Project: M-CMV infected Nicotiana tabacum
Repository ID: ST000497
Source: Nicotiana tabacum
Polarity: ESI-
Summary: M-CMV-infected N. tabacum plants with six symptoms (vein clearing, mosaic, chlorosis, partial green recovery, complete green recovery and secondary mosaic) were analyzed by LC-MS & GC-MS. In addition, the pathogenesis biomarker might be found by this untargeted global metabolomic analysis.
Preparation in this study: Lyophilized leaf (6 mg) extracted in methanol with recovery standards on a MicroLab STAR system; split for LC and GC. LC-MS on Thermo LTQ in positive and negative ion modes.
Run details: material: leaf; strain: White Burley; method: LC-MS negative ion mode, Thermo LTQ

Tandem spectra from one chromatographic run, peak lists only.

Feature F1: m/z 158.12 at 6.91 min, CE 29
112.94 = 2;
138.81 = 2;
158.02 = 100

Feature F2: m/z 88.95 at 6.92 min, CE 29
88.74 = 100

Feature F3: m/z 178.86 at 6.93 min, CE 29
88.94 = 4;
106.67 = 2;
118.88 = 3;
134.69 = 100;
142.81 = 7;
150.05 = 3;
159.03 = 2;
160.98 = 19;
178.92 = 2

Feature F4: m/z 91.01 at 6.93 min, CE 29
88.83 = 2;
90.88 = 100

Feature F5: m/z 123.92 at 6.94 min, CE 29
61.69 = 100;
79.01 = 14;
79.75 = 65;
92.84 = 2;
103.93 = 4;
104.76 = 9;
105.87 = 2;
123.76 = 26

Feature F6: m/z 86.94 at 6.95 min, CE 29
86.02 = 15;
86.70 = 100

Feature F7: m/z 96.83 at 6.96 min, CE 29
52.71 = 3;
96.85 = 100

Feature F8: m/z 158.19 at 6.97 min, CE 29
96.89 = 1;
112.89 = 2;
128.93 = 1;
138.96 = 2;
158.12 = 100

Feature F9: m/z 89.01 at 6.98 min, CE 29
70.91 = 1;
88.73 = 100

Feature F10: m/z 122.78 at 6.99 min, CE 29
59.74 = 5;
77.81 = 4;
103.85 = 10;
104.94 = 12;
122.98 = 100

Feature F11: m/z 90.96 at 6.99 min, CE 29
88.92 = 1;
90.67 = 100

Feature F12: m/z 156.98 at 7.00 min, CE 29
86.92 = 1;
110.90 = 1;
112.91 = 4;
129.06 = 1;
138.98 = 2;
156.88 = 100

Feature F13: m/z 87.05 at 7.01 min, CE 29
85.79 = 7;
86.71 = 100

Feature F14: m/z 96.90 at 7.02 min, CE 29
52.69 = 3;
96.78 = 100

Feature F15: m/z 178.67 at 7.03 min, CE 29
89.02 = 4;
116.89 = 2;
118.87 = 5;
133.63 = 3;
134.69 = 100;
142.97 = 5;
149.97 = 2;
160.98 = 16

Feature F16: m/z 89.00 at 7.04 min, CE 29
58.96 = 1;
71.00 = 1;
88.72 = 100

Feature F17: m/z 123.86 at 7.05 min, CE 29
59.80 = 3;
61.79 = 100;
79.10 = 22;
79.75 = 65;
104.29 = 3;
104.99 = 9;
105.71 = 4;
123.93 = 47

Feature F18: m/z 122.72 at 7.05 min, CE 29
58.64 = 3;
59.80 = 7;
77.63 = 5;
93.17 = 6;
103.92 = 6;
104.89 = 4;
105.73 = 3;
122.96 = 100

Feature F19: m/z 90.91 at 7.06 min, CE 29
72.04 = 1;
90.78 = 100

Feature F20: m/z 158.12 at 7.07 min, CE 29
96.87 = 1;
110.90 = 1;
112.86 = 4;
138.94 = 2;
140.83 = 1;
158.04 = 100

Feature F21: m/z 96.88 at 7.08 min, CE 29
52.66 = 3;
96.74 = 100

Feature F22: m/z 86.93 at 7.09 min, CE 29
85.73 = 8;
86.71 = 100

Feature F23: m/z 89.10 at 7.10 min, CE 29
87.77 = 5;
88.70 = 100

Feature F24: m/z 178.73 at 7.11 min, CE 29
118.89 = 3;
134.74 = 100;
142.88 = 4;
160.86 = 17;
178.84 = 3

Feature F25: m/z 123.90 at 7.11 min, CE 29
61.83 = 100;
79.56 = 87;
91.93 = 2;
92.75 = 2;
103.71 = 4;
104.91 = 9;
123.69 = 28

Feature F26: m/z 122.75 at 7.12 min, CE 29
58.73 = 4;
59.65 = 4;
77.75 = 9;
103.97 = 8;
104.94 = 9;
122.93 = 100

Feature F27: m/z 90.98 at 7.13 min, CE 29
89.85 = 21;
90.91 = 100

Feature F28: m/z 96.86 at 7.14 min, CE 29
52.72 = 3;
96.71 = 100

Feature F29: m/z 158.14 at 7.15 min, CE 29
111.02 = 1;
112.98 = 3;
113.90 = 1;
128.93 = 1;
138.92 = 2;
139.98 = 1;
140.81 = 1;
158.02 = 100

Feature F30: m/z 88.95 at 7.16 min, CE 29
60.94 = 1;
88.70 = 100
